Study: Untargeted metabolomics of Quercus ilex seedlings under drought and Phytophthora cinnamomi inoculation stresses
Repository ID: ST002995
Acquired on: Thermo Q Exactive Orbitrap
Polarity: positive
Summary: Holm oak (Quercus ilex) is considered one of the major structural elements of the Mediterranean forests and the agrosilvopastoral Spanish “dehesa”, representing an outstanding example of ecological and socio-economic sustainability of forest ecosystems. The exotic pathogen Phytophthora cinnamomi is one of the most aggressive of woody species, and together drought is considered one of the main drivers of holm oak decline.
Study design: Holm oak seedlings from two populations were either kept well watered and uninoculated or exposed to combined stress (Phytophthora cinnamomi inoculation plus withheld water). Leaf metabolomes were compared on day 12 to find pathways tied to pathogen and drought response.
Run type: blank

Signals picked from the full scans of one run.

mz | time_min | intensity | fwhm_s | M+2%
163.987 | 0.02 | 2.7e5 | 5 | -
163.970 | 0.04 | 2.9e5 | 23 | -
170.997 | 0.04 | 2.6e5 | 30 | -
128.950 | 0.04 | 1.7e6 | 29 | -
142.966 | 0.04 | 5.2e5 | 25 | -
371.100 | 0.04 | 2.4e5 | 22 | -
160.976 | 0.04 | 2.3e5 | 23 | -
150.964 | 0.05 | 2.5e5 | 29 | -
343.338 | 0.08 | 3.2e5 | 169 | -
150.961 | 0.08 | 3.0e5 | 29 | -
146.961 | 0.09 | 4.6e5 | 29 | -
141.002 | 0.09 | 3.0e5 | 2 | -
170.973 | 0.10 | 2.9e5 | 39 | -
163.987 | 0.11 | 2.7e5 | 3 | -
180.033 | 0.13 | 2.1e5 | 23 | -
134.996 | 0.13 | 1.8e6 | 5 | -
141.002 | 0.13 | 3.1e5 | 3 | -
163.987 | 0.14 | 2.4e5 | 1 | -
144.982 | 0.14 | 8.8e5 | 25 | -
141.002 | 0.16 | 3.2e5 | 1 | -
143.996 | 0.18 | 3.6e5 | 9 | -
134.996 | 0.19 | 2.0e6 | 3 | -
163.987 | 0.20 | 2.9e5 | 5 | -
130.981 | 0.20 | 4.7e5 | 29 | -
147.084 | 0.20 | 3.2e5 | 155 | -
141.002 | 0.20 | 3.1e5 | 2 | -
114.971 | 0.21 | 1.4e6 | 29 | -
126.971 | 0.21 | 7.4e5 | 26 | -
134.996 | 0.24 | 2.1e6 | 7 | -
139.039 | 0.28 | 3.4e5 | 26 | -
141.002 | 0.29 | 3.6e5 | 7 | -
148.039 | 0.30 | 5.1e5 | 200 | -
98.987 | 0.30 | 2.3e5 | 7 | -
87.044 | 0.30 | 6.0e5 | 254 | -
217.106 | 0.32 | 2.3e5 | 7 | -
139.980 | 0.34 | 2.7e5 | 3 | -
153.054 | 0.35 | 9.4e5 | 25 | -
102.968 | 0.35 | 6.3e5 | 23 | -
144.001 | 0.35 | 2.1e5 | 25 | -
230.935 | 0.36 | 2.2e6 | 23 | -
